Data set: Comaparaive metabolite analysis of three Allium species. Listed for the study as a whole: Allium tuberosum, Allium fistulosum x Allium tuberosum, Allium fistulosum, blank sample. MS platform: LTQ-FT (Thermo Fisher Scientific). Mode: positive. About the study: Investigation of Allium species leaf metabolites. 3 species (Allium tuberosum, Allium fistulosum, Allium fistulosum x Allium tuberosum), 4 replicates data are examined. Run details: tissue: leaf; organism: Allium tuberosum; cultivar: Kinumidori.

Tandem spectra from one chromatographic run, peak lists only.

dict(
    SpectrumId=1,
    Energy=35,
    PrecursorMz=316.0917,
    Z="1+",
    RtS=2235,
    peak_list=[(152.0911, 36), (185.1899, 38), (255.2181, 63), (260.9032, 100), (274.7698, 53), (290.6844, 42), (293.0316, 55), (297.1397, 57), (298.2412, 98), (300.2520, 60)]
)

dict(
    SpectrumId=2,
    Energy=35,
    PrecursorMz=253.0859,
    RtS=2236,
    peak_list=[(129.1553, 7), (151.0983, 100), (207.2481, 4), (235.1891, 9), (238.1204, 19), (244.7932, 7)]
)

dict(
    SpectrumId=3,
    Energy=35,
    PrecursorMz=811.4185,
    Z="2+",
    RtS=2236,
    peak_list=[(666.5187, 8), (680.1052, 49), (681.0413, 9), (723.0689, 7), (736.5917, 100), (737.5067, 18), (788.0413, 17), (793.5901, 8), (1164.5204, 15), (1165.5339, 10)]
)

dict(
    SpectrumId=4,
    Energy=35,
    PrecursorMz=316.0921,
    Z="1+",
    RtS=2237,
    peak_list=[(187.1928, 34), (205.7705, 30), (260.9546, 94), (272.2636, 44), (273.1001, 78), (280.0682, 45), (285.7640, 37), (288.1929, 42), (297.1486, 81), (298.1522, 100)]
)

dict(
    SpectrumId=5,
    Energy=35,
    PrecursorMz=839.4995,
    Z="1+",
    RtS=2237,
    peak_list=[(521.4736, 5), (539.4313, 3), (559.3278, 6), (595.5038, 16), (613.4497, 100), (803.4771, 3), (810.7523, 13), (811.5927, 4), (821.4081, 15)]
)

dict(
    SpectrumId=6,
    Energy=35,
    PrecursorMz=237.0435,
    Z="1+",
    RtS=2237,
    peak_list=[(86.1028, 100), (87.0872, 59), (166.0719, 10)]
)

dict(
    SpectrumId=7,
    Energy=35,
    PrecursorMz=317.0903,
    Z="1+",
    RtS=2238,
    peak_list=[(242.0411, 10), (255.0968, 17), (261.1320, 39), (262.1233, 15), (271.1888, 29), (273.0483, 25), (289.0792, 14), (298.2942, 100), (299.3181, 27), (309.3776, 18)]
)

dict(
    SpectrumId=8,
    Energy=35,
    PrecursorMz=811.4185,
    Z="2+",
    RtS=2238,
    peak_list=[(666.5018, 12), (680.0945, 73), (681.0241, 14), (722.5843, 21), (736.3695, 100), (737.0541, 76), (788.0953, 29), (793.1756, 12), (1164.5859, 21), (1165.5769, 13)]
)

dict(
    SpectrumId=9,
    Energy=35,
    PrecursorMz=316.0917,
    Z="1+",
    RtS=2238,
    peak_list=[(133.0210, 48), (134.1100, 48), (189.1633, 62), (237.8669, 58), (255.2212, 89), (261.1769, 100), (272.7347, 52), (288.1375, 59), (298.2855, 78), (299.2848, 61)]
)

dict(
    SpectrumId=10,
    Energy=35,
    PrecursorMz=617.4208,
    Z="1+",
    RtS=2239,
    peak_list=[(207.2362, 3), (209.2204, 4), (221.1978, 14), (225.2284, 6), (233.1935, 5), (299.3425, 4), (459.2753, 3), (525.3267, 100), (581.3569, 9), (599.4645, 28)]
)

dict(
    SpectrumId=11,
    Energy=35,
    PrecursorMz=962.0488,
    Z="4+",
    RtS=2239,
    peak_list=[(572.1339, 14), (846.4582, 18), (879.3632, 43), (917.1866, 25), (1003.8347, 20), (1037.5372, 21), (1085.9281, 17), (1091.9215, 100), (1124.9368, 60), (1162.4985, 21)]
)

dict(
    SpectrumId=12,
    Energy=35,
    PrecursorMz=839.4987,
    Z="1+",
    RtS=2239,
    peak_list=[(521.4740, 3), (539.5590, 5), (559.1676, 4), (595.4837, 16), (613.4695, 100), (803.4548, 4), (810.7696, 10), (811.6008, 5), (821.4436, 13)]
)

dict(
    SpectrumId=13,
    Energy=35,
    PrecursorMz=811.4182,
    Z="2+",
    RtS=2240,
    peak_list=[(666.5597, 14), (680.1013, 79), (681.0029, 15), (722.6930, 21), (736.3290, 88), (737.0168, 100), (787.8892, 15), (788.5937, 18), (1164.5425, 28), (1165.5557, 17)]
)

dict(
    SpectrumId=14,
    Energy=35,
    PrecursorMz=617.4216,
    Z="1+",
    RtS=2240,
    peak_list=[(209.2192, 3), (221.2756, 11), (225.1513, 5), (299.2350, 4), (364.2510, 4), (507.4760, 4), (511.3661, 4), (525.3782, 100), (581.4194, 8), (599.3948, 26)]
)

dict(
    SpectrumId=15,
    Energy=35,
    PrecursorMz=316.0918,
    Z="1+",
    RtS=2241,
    peak_list=[(261.0479, 100), (270.2234, 19), (273.2866, 51), (279.2111, 41), (288.1135, 22), (294.8860, 55), (298.3598, 38), (305.1340, 28), (306.9622, 99), (308.1825, 56)]
)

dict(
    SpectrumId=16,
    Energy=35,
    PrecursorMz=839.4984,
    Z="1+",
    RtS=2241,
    peak_list=[(521.5970, 5), (539.4905, 4), (595.5018, 18), (613.4397, 100), (729.4103, 3), (803.3635, 3), (810.5967, 5), (811.2762, 9), (821.4628, 17)]
)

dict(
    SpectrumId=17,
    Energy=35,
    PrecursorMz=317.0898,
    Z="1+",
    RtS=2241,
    peak_list=[(186.1376, 10), (260.8805, 32), (263.2889, 11), (271.2075, 57), (273.0003, 25), (280.3463, 20), (286.3465, 12), (288.9489, 17), (298.1933, 100), (298.9921, 30)]
)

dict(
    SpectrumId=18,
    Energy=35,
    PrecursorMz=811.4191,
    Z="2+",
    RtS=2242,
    peak_list=[(666.0466, 11), (679.7927, 27), (680.5069, 30), (736.6164, 100), (737.5797, 16), (788.1176, 17), (793.3576, 11), (801.7649, 8), (1164.5134, 16), (1165.5847, 10)]
)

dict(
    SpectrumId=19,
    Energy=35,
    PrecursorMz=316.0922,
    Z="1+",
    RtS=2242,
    peak_list=[(106.1163, 26), (114.1488, 19), (261.0120, 100), (272.1187, 26), (272.9180, 37), (288.1175, 29), (296.0591, 17), (298.1753, 58), (301.3347, 17), (306.9719, 60)]
)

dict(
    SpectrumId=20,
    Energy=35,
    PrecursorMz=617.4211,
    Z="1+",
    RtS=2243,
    peak_list=[(197.1480, 4), (221.1338, 12), (225.1805, 5), (364.3464, 3), (459.3528, 4), (507.4141, 4), (511.2707, 4), (525.3508, 100), (581.4119, 7), (599.3711, 24)]
)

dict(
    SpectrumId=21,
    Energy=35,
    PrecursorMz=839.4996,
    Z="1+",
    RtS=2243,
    peak_list=[(521.4843, 5), (558.9320, 3), (559.5645, 3), (595.4689, 14), (613.4680, 100), (803.4260, 3), (810.7289, 6), (811.4238, 7), (821.4858, 16)]
)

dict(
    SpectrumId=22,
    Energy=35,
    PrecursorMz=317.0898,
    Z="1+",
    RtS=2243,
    peak_list=[(255.2085, 16), (261.1059, 26), (262.1473, 16), (271.2484, 33), (273.2007, 11), (274.1320, 12), (280.2602, 29), (298.2382, 100), (307.7120, 14), (309.1268, 10)]
)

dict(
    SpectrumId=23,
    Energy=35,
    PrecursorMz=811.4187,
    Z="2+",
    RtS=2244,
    peak_list=[(666.0501, 10), (680.0817, 44), (722.6757, 9), (736.6198, 100), (737.5706, 15), (788.1142, 15), (1065.5144, 8), (1164.5509, 13), (1165.5239, 11), (1221.5576, 7)]
)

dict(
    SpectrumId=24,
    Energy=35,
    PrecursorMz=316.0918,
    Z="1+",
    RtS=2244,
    peak_list=[(148.1192, 21), (150.9890, 24), (237.1944, 20), (258.9374, 22), (261.0164, 100), (273.1448, 37), (281.0634, 25), (286.3362, 34), (294.8913, 25), (297.2812, 59)]
)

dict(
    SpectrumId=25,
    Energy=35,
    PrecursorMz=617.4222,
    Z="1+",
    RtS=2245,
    peak_list=[(209.0236, 3), (221.1416, 13), (223.2202, 4), (225.1673, 5), (299.2440, 5), (507.4393, 3), (511.4420, 3), (525.3160, 100), (581.2554, 7), (599.3701, 23)]
)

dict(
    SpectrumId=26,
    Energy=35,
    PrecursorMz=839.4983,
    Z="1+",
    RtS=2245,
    peak_list=[(521.4691, 5), (539.5582, 4), (595.4257, 17), (613.4808, 100), (810.7571, 9), (811.6669, 5), (821.4403, 17)]
)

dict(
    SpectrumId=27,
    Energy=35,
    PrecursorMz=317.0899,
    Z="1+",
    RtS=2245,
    peak_list=[(261.0038, 100), (262.1321, 20), (271.1537, 41), (272.8267, 22), (290.1317, 31), (295.0482, 21), (298.1533, 64), (299.0309, 21), (308.0272, 29), (309.3159, 24)]
)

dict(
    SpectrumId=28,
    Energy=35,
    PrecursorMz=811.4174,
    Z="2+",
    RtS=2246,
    peak_list=[(666.0659, 11), (680.1003, 50), (681.0826, 8), (722.6971, 13), (736.6035, 100), (737.4839, 19), (788.1618, 19), (1065.4722, 8), (1164.4978, 17), (1165.5193, 10)]
)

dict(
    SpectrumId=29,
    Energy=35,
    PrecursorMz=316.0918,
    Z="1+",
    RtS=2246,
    peak_list=[(261.1115, 100), (265.7474, 27), (273.0070, 25), (274.8299, 46), (279.0015, 46), (284.2731, 18), (288.0516, 37), (296.8162, 58), (298.2825, 72), (307.1077, 24)]
)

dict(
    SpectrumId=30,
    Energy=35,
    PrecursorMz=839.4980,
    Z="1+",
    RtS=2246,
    peak_list=[(521.5250, 6), (539.5772, 4), (559.4882, 4), (595.5122, 17), (613.4568, 100), (811.2210, 10), (821.5582, 16)]
)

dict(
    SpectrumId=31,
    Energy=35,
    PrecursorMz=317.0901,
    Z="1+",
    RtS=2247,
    peak_list=[(106.0730, 11), (241.0884, 17), (261.0231, 22), (262.0882, 21), (263.1710, 13), (271.1144, 52), (275.9508, 16), (298.2563, 100), (299.2415, 34), (308.9767, 30)]
)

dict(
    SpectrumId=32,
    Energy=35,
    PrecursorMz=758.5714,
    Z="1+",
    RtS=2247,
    peak_list=[(441.9797, 42), (443.8812, 31), (478.4250, 35), (496.4394, 28), (502.2097, 29), (516.1044, 54), (517.0764, 52), (518.0093, 100), (740.0554, 71), (741.4214, 26)]
)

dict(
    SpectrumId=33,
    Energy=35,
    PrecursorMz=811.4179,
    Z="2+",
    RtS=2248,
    peak_list=[(666.5656, 7), (680.0804, 43), (723.1456, 7), (736.5942, 100), (737.5812, 14), (788.1341, 18), (793.2632, 7), (1065.5066, 7), (1164.5463, 16), (1165.5750, 9)]
)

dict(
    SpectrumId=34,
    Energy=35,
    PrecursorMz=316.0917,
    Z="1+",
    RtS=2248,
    peak_list=[(250.1299, 33), (260.9279, 100), (273.3021, 74), (275.1337, 61), (278.9954, 40), (280.8491, 42), (283.2092, 30), (288.9908, 32), (293.2316, 42), (297.9935, 92)]
)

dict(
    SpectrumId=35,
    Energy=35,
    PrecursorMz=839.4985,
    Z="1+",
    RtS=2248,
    peak_list=[(521.5793, 4), (539.5069, 5), (559.2142, 4), (595.4979, 16), (613.4318, 100), (811.0606, 10), (821.4240, 13)]
)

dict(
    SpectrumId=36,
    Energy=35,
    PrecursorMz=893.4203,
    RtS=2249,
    peak_list=[(333.0521, 16), (335.2393, 6), (355.0577, 10), (449.1721, 5), (517.1425, 4), (597.3050, 4), (614.4621, 16), (615.1956, 100), (632.7339, 8), (633.3569, 18)]
)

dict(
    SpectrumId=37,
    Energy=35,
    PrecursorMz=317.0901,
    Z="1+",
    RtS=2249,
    peak_list=[(260.9212, 39), (262.0528, 22), (271.1690, 55), (274.1862, 22), (279.1635, 19), (280.2618, 24), (285.3035, 16), (298.1510, 100), (299.0922, 19), (300.9966, 16)]
)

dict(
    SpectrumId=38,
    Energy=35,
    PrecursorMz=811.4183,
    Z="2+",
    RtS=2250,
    peak_list=[(666.4849, 13), (680.0976, 75), (680.9545, 13), (722.6680, 20), (736.3309, 100), (737.1105, 90), (787.8466, 12), (788.6157, 17), (1164.5291, 23), (1165.5117, 15)]
)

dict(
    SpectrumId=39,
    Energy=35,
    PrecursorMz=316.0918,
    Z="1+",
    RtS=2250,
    peak_list=[(185.2043, 25), (217.1809, 34), (260.9421, 25), (273.1599, 36), (274.8622, 25), (281.3066, 29), (283.3168, 41), (288.1542, 28), (298.2810, 54), (308.1489, 100)]
)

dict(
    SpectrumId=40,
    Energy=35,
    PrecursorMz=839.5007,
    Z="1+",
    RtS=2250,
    peak_list=[(521.4675, 5), (539.4377, 3), (595.4357, 16), (613.4641, 100), (803.4913, 3), (810.7853, 6), (811.5414, 7), (821.5046, 15)]
)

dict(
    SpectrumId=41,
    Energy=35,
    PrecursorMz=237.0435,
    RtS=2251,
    peak_list=[(86.1019, 100), (87.0979, 59), (166.0854, 9)]
)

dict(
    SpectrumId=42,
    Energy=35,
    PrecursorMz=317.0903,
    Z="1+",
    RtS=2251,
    peak_list=[(226.9249, 19), (242.1443, 23), (261.0654, 75), (271.0317, 44), (274.2798, 22), (275.7452, 30), (298.1508, 100), (299.0758, 18), (301.0928, 20), (307.3698, 25)]
)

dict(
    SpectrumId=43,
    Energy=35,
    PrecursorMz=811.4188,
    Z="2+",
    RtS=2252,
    peak_list=[(666.0573, 13), (679.8965, 32), (680.5842, 25), (722.6975, 11), (736.5860, 100), (737.5147, 19), (788.1112, 20), (793.1867, 10), (1164.5483, 16), (1165.5835, 10)]
)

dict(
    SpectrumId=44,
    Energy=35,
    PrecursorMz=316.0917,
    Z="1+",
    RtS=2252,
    peak_list=[(171.1728, 29), (213.2473, 46), (217.1678, 24), (261.0266, 100), (270.0855, 23), (273.1272, 62), (288.9316, 40), (295.1408, 46), (297.2095, 57), (298.2213, 88)]
)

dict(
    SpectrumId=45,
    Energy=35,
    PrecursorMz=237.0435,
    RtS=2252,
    peak_list=[(86.0963, 100), (87.1075, 63), (166.0744, 10)]
)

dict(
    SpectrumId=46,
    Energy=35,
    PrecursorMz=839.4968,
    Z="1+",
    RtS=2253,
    peak_list=[(521.4475, 4), (559.3507, 3), (595.5576, 16), (613.5234, 100), (810.7919, 5), (811.5930, 5), (821.4409, 15)]
)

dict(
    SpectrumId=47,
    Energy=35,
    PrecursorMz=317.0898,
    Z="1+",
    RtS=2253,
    peak_list=[(261.0593, 46), (262.2283, 14), (271.2559, 47), (272.9220, 27), (288.1182, 15), (289.2027, 16), (298.2371, 100), (301.3112, 22), (308.0694, 29), (308.9673, 31)]
)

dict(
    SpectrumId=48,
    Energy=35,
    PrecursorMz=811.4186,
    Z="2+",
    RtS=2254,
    peak_list=[(666.0728, 13), (680.0759, 51), (681.0801, 8), (722.6487, 15), (736.5834, 100), (737.5302, 19), (788.1371, 17), (801.7109, 7), (1164.5508, 14), (1165.5059, 11)]
)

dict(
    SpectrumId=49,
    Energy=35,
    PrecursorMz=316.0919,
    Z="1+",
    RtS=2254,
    peak_list=[(206.1130, 15), (227.0926, 24), (250.1982, 23), (261.0042, 100), (273.2173, 39), (274.2531, 17), (275.1454, 25), (288.0412, 51), (297.3508, 52), (308.2645, 23)]
)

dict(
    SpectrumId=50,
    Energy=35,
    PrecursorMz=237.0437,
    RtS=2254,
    peak_list=[(86.1035, 100), (87.0977, 58), (166.0523, 8)]
)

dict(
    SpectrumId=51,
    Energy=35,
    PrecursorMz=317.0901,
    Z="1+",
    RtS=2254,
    peak_list=[(229.2566, 28), (255.0466, 25), (261.0749, 90), (262.0472, 22), (272.9290, 61), (274.0791, 65), (275.7025, 28), (298.2720, 100), (299.2061, 76), (300.1426, 22)]
)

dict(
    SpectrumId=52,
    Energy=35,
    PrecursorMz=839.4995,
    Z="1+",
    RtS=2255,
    peak_list=[(521.4257, 6), (539.4789, 4), (559.3578, 5), (595.4523, 16), (613.4645, 100), (810.7357, 10), (811.5233, 6), (821.4813, 16)]
)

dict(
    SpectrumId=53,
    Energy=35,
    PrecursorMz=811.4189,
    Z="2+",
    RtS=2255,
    peak_list=[(666.0806, 13), (679.8536, 27), (680.5880, 25), (722.3787, 7), (736.5753, 100), (737.5137, 16), (788.1118, 17), (793.6053, 8), (1164.5405, 15), (1165.5544, 10)]
)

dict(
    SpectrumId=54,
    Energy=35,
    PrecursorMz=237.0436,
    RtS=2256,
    peak_list=[(113.0557, 6), (151.1737, 9), (163.0146, 7), (166.1060, 100), (167.1139, 20), (195.0415, 4), (218.9531, 9)]
)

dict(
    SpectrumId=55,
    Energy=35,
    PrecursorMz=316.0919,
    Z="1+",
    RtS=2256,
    peak_list=[(133.0664, 27), (203.0811, 23), (261.0439, 100), (273.0919, 46), (288.1558, 31), (294.1528, 20), (295.2167, 24), (298.2619, 64), (300.8418, 28), (307.1517, 23)]
)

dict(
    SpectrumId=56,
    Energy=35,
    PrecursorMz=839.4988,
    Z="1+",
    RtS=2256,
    peak_list=[(521.4576, 5), (539.5046, 4), (595.3747, 17), (613.4465, 100), (810.7316, 6), (811.5099, 5), (821.5030, 16)]
)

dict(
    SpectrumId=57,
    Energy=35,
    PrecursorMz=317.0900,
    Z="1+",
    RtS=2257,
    peak_list=[(186.1103, 25), (226.9022, 24), (260.8498, 66), (261.9633, 29), (271.1680, 65), (273.2354, 40), (274.2332, 46), (289.1161, 41), (298.1817, 100), (299.0289, 46)]
)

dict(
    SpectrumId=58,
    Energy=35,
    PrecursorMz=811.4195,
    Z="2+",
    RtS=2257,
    peak_list=[(665.9434, 10), (680.1164, 52), (681.0797, 11), (722.6285, 15), (736.5594, 100), (737.5202, 20), (788.6066, 13), (793.2076, 9), (1164.5536, 18), (1165.5562, 12)]
)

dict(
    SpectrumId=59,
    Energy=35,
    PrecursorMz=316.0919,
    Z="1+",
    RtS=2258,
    peak_list=[(150.9069, 20), (222.1355, 21), (259.1682, 26), (261.1267, 100), (269.2897, 21), (272.7638, 48), (283.1448, 24), (292.2971, 23), (297.3116, 55), (298.1847, 63)]
)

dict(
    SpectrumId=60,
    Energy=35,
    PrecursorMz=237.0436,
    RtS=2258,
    peak_list=[(86.0983, 100), (87.0741, 61), (166.0555, 10)]
)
